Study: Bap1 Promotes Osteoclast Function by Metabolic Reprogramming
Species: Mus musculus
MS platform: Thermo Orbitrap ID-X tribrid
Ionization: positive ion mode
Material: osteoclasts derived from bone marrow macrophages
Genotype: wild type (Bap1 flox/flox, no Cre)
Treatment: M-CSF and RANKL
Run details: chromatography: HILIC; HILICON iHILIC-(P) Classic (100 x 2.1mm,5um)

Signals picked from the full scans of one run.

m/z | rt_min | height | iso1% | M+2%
100.076 | 0.26 | 4.8e4 | - | -
97.076 | 0.26 | 3.8e4 | - | -
121.101 | 0.26 | 1.3e4 | - | -
208.127 | 0.26 | 1.2e4 | - | -
212.128 | 0.26 | 9.4e3 | - | -
154.086 | 0.26 | 9.1e3 | - | -
269.211 | 0.26 | 8.9e3 | - | -
171.113 | 0.30 | 1.5e5 | - | -
127.073 | 0.30 | 3.8e4 | - | -
116.071 | 0.30 | 2.5e4 | - | -
93.045 | 0.30 | 2.2e4 | - | -
111.067 | 0.30 | 1.8e4 | - | -
134.071 | 0.30 | 1.7e4 | - | -
137.071 | 0.30 | 8.9e3 | - | -
87.055 | 0.30 | 8.5e3 | - | -
136.062 | 0.33 | 7.9e4 | 5 | -
166.097 | 0.33 | 5.1e4 | - | -
230.140 | 0.33 | 3.8e4 | - | -
111.080 | 0.33 | 1.7e4 | - | -
116.107 | 0.33 | 1.6e4 | - | -
225.135 | 0.33 | 1.3e4 | - | -
151.061 | 0.33 | 9.0e3 | - | -
141.113 | 0.36 | 4.3e4 | - | -
274.274 | 0.36 | 2.7e4 | 16 | -
109.101 | 0.36 | 1.2e4 | - | -
178.123 | 0.36 | 8.6e3 | - | -
213.113 | 0.36 | 8.4e3 | - | -
116.037 | 0.39 | 1.2e4 | - | -
188.070 | 0.39 | 1.0e4 | - | -
171.113 | 0.42 | 1.7e5 | - | -
114.066 | 0.42 | 1.3e5 | 5 | -
107.060 | 0.42 | 1.7e4 | - | -
143.082 | 0.42 | 1.3e4 | - | -
198.149 | 0.45 | 2.9e4 | - | -
122.081 | 0.45 | 1.9e4 | - | -
104.071 | 0.49 | 8.7e4 | - | -
195.138 | 0.49 | 1.1e4 | - | -
124.059 | 0.49 | 9.6e3 | - | -
125.071 | 0.52 | 8.1e4 | - | -
234.077 | 0.52 | 3.5e4 | - | -
106.053 | 0.52 | 3.4e4 | - | -
104.107 | 0.52 | 2.6e4 | - | -
118.086 | 0.52 | 2.1e4 | - | -
190.107 | 0.52 | 1.9e4 | - | -
195.123 | 0.52 | 1.7e4 | - | -
99.055 | 0.55 | 6.9e4 | - | -
116.143 | 0.55 | 2.6e4 | - | -
214.144 | 0.55 | 2.5e4 | - | -
112.051 | 0.55 | 1.5e4 | - | -
169.086 | 0.55 | 1.2e4 | - | -
239.149 | 0.55 | 1.1e4 | - | -
105.070 | 0.55 | 9.9e3 | - | -
231.124 | 0.55 | 9.6e3 | - | -
272.150 | 0.55 | 9.1e3 | - | -
104.071 | 0.58 | 8.8e4 | - | -
101.071 | 0.58 | 4.4e4 | - | -
108.068 | 0.58 | 1.2e4 | - | -
186.112 | 0.58 | 1.0e4 | - | -
120.066 | 0.61 | 1.3e4 | - | -
98.071 | 0.64 | 2.1e5 | - | -
104.037 | 0.64 | 5.2e4 | 7 | -
165.113 | 0.64 | 4.3e4 | - | -
95.060 | 0.64 | 4.2e4 | - | -
130.159 | 0.64 | 2.6e4 | - | -
214.091 | 0.64 | 2.2e4 | - | -
90.055 | 0.64 | 1.8e4 | - | -
129.102 | 0.64 | 1.8e4 | - | -
151.096 | 0.64 | 1.6e4 | - | -
329.157 | 0.64 | 1.2e4 | - | -
108.056 | 0.64 | 1.0e4 | - | -
129.066 | 0.64 | 9.5e3 | - | -
207.124 | 0.68 | 1.0e5 | - | -
74.096 | 0.68 | 7.9e4 | - | -
132.056 | 0.68 | 3.8e4 | - | -
213.098 | 0.68 | 3.5e4 | - | -
152.071 | 0.68 | 2.7e4 | - | -
174.077 | 0.68 | 1.5e4 | - | -
139.050 | 0.68 | 1.3e4 | - | -
185.092 | 0.68 | 1.2e4 | - | -
268.104 | 0.68 | 1.1e4 | - | -
125.071 | 0.71 | 8.9e4 | - | -
105.045 | 0.71 | 7.6e4 | - | -
124.087 | 0.74 | 2.5e5 | - | -
171.113 | 0.74 | 1.6e5 | - | -
203.086 | 0.74 | 1.0e4 | - | -
109.065 | 0.74 | 8.6e3 | - | -
247.167 | 0.77 | 7.3e4 | - | -
194.085 | 0.77 | 2.3e4 | - | -
336.202 | 0.77 | 1.8e4 | - | -
257.150 | 0.77 | 1.1e4 | - | -
155.107 | 0.77 | 9.7e3 | - | -
338.217 | 0.77 | 9.3e3 | - | -
157.086 | 0.77 | 8.8e3 | - | -
167.107 | 0.77 | 8.6e3 | - | -
864.573 | 0.83 | 1.9e5 | 47 | -
816.574 | 0.83 | 1.8e5 | 51 | -
387.289 | 0.83 | 1.0e5 | - | -
813.575 | 0.83 | 8.9e4 | - | -
858.528 | 0.83 | 7.7e4 | 69 | -
821.533 | 0.83 | 5.9e4 | - | -
